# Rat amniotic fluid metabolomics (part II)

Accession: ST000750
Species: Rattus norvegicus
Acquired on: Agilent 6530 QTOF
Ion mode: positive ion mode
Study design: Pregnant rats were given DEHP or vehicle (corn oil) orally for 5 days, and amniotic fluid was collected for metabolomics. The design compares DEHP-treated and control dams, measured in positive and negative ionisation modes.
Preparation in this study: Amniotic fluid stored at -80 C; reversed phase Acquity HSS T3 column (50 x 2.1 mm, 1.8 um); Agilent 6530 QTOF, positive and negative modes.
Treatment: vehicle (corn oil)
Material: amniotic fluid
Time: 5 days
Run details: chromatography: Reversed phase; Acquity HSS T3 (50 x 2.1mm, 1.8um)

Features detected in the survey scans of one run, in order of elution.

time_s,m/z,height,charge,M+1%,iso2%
431,127.042,3.0e3,-,-,-
434,263.126,2.6e3,1,17,-
435,187.084,2.4e3,-,-,-
437,215.126,4.9e3,-,-,-
439,184.995,2.8e3,-,-,-
440,566.025,2.2e3,-,-,-
441,565.774,3.0e3,2,41,-
442,565.525,2.8e3,-,-,-
442,211.130,2.4e3,-,-,-
442,219.100,2.7e3,-,-,-
443,459.130,3.2e3,1,27,10
443,206.082,2.5e3,-,-,-
444,283.134,1.0e4,1,21,-
444,329.140,8.2e3,1,22,-
444,203.079,3.9e3,2,23,-
445,182.566,9.1e3,-,-,-
445,426.124,4.1e3,1,30,-
445,311.131,3.5e3,1,29,-
445,215.127,2.9e3,-,-,-
448,184.998,2.6e3,-,-,-
452,142.967,4.0e3,-,-,-
454,184.994,2.6e3,-,-,-
455,136.040,2.1e3,-,-,-
456,97.970,3.1e3,-,-,-
456,525.192,2.1e3,1,32,-
457,525.197,2.1e3,1,33,-
457,377.146,5.4e3,-,-,-
458,147.058,5.8e3,-,-,-
460,211.144,1.1e4,1,14,-
461,362.242,4.7e3,1,21,-
461,230.079,8.5e3,1,13,-
462,123.526,2.8e3,-,-,-
462,208.097,7.7e3,1,19,-
463,166.086,3.0e3,-,-,-
466,127.986,2.7e3,-,-,-
467,184.996,2.6e3,-,-,-
468,85.043,2.6e3,-,-,-
469,143.996,3.6e3,-,-,-
470,151.036,2.2e3,-,-,-
474,239.091,4.5e3,1,16,-
474,128.106,2.1e3,-,-,-
475,158.006,5.2e3,-,-,-
476,279.169,2.9e3,1,20,-
477,393.210,8.6e3,-,-,-
479,186.110,2.5e3,-,-,-
481,184.995,2.8e3,-,-,-
483,149.003,2.4e3,-,-,-
485,116.984,2.2e3,-,-,-
486,211.144,7.7e3,-,-,-
488,85.043,2.5e3,-,-,-
488,282.011,3.7e3,-,-,-
490,275.080,3.9e3,1,21,-
491,209.127,2.3e3,-,-,-
491,151.037,2.6e3,-,-,-
492,167.105,2.3e3,-,-,-
492,185.116,2.1e3,-,-,-
492,220.099,2.1e3,-,-,-
493,225.111,8.7e3,-,-,-
493,226.107,5.7e3,-,-,-
493,142.053,4.4e3,-,-,-
493,204.124,4.6e3,-,-,-
497,97.970,2.9e3,-,-,-
498,219.100,1.2e4,1,15,-
498,197.116,3.4e3,-,-,-
498,184.994,2.6e3,-,-,-
500,383.182,4.3e3,2,41,-
500,510.574,2.5e3,3,71,-
501,746.384,5.2e3,2,70,-
501,383.434,3.4e3,-,-,-
501,352.166,2.9e3,1,28,-
502,127.986,2.7e3,-,-,-
503,176.071,3.8e3,-,-,-
505,923.013,2.3e3,-,-,-
505,85.043,2.4e3,-,-,-
507,466.218,5.2e3,-,-,-
508,412.210,8.1e3,1,23,-
509,434.192,4.6e3,-,-,-
509,429.090,4.2e3,1,26,-
509,775.229,2.6e3,-,-,-
510,271.081,1.0e4,1,13,-
510,731.239,7.2e3,1,51,-
510,447.075,2.7e3,-,-,-
510,746.207,2.4e3,-,-,-
510,160.570,2.4e3,-,-,-
510,213.566,1.4e4,2,26,-
510,741.244,6.2e3,2,99,-
510,301.145,6.2e3,1,23,-
510,237.128,3.2e3,-,-,-
510,483.122,3.1e3,-,-,-
510,221.131,2.8e3,-,-,-
510,409.125,2.6e3,1,30,-
511,885.335,9.6e3,2,106,-
511,299.165,8.6e3,1,24,-
511,737.254,7.0e3,1,51,27
511,304.123,6.1e3,2,51,-
511,297.150,5.1e3,1,23,-
511,203.580,5.1e3,-,-,-
511,191.571,4.9e3,2,37,-
511,904.307,4.9e3,2,109,-
511,473.114,4.8e3,1,28,-
